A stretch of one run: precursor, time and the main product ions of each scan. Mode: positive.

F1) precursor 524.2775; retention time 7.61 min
m/z	abundance
136.0626	999
524.2708	271
97.0284	106
232.0724	106
428.0087	106
428.0203	106
70.0646	70
348.0514	70
348.0907	70
515.7790	70

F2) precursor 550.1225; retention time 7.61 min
m/z	abundance
177.0261	999
421.0858	666
231.0482	592
243.0396	457
245.0570	374
306.0799	181
271.0258	178
475.0703	166
475.0979	166
136.0380	133
211.0794	133
288.0766	133
550.1194	133
130.0493	100
193.0679	100
211.0610	100
275.0148	100
288.0551	100
322.0818	100
346.0488	100
168.0051	67
186.0184	67
211.0039	67
211.0263	67
235.0123	67
235.0274	67
318.0544	67
339.0656	67
400.0627	67
421.1262	67
487.0812	67

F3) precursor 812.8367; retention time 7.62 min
m/z	abundance
472.1651	999
543.2230	799
415.1408	599
475.1898	599
475.2112	599
614.2589	599
212.0462	400
344.1093	400
472.1804	400
532.2288	400
652.7965	400
671.2683	400
686.2675	400
728.2415	400
86.1039	200
97.0215	200
104.0513	200
173.0476	200
177.0448	200
190.0765	200
231.0589	200
366.1873	200
415.1638	200
472.2078	200
473.1519	200
476.1859	200
525.1721	200
532.2061	200
543.2492	200
614.2031	200
686.2896	200
686.3264	200
691.2867	200
699.9481	200
702.3556	200
707.6986	200

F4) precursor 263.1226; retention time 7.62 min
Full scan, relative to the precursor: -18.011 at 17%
m/z	abundance
70.0682	999
116.0736	518
90.0562	229
132.0716	229
90.0495	153
130.0478	153
185.9610	153
181.0877	76
184.9621	76
185.9763	76
199.0970	76
200.0816	76

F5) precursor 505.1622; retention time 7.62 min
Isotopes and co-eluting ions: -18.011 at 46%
m/z	abundance
132.0780	999
90.0535	123
136.0430	82
216.0140	82
129.1040	41
293.9884	41

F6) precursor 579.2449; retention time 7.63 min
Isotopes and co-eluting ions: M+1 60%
m/z	abundance
433.1994	999
230.1095	274
204.0988	137
237.9947	137
287.1188	137
313.1468	137
348.0805	137
355.1660	137
475.1932	137
525.2079	137

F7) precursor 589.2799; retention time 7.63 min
m/z	abundance
426.9892	999
589.2791	530
296.9497	81
329.0062	81
72.0821	61
200.9353	61
249.0483	61
200.9233	41
276.1488	41
286.1386	41
296.9739	41
314.1298	41
314.9622	41
347.0169	41
375.2185	41

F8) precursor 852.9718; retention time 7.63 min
m/z	abundance
448.9703	999
528.9438	323
528.9211	253
426.9805	60
426.9979	60
754.9478	60

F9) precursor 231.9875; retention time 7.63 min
m/z	abundance
161.0802	999
160.0724	144
133.0877	115
70.0635	58
98.9872	58
142.0895	58
146.0548	58
146.0599	58
146.0718	58

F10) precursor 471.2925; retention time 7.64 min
m/z	abundance
72.0785	999
342.0663	193
372.2113	145
372.2330	145
70.0635	97
112.0502	97
162.0215	97
164.0166	97
166.0366	97
177.0299	97
226.1617	97
325.2118	97
453.1186	97
102.0529	48
130.0558	48
164.0472	48
179.0399	48
191.0990	48
203.0362	48
203.0523	48
212.0423	48
227.0967	48
231.0355	48
237.0440	48
244.8878	48
244.9010	48
293.0639	48
310.1401	48
324.0623	48
342.0351	48
354.1577	48
356.1412	48
396.0706	48
453.1425	48
453.2741	48

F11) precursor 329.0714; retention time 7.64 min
m/z	abundance
197.1089	999
151.0988	860
84.0546	516
98.9857	516
180.0715	516
136.0854	344
70.0622	172
82.0620	172
127.0809	172
134.0668	172
150.0831	172
175.1147	172

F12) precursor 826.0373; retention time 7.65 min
m/z	abundance
808.9692	999
97.0284	500
212.0399	500
404.9990	500
419.1931	500
484.9773	500
808.9972	500
809.0411	500

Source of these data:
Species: Homo sapiens
Mass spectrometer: ABI Sciex 6600 TripleTOF
Sample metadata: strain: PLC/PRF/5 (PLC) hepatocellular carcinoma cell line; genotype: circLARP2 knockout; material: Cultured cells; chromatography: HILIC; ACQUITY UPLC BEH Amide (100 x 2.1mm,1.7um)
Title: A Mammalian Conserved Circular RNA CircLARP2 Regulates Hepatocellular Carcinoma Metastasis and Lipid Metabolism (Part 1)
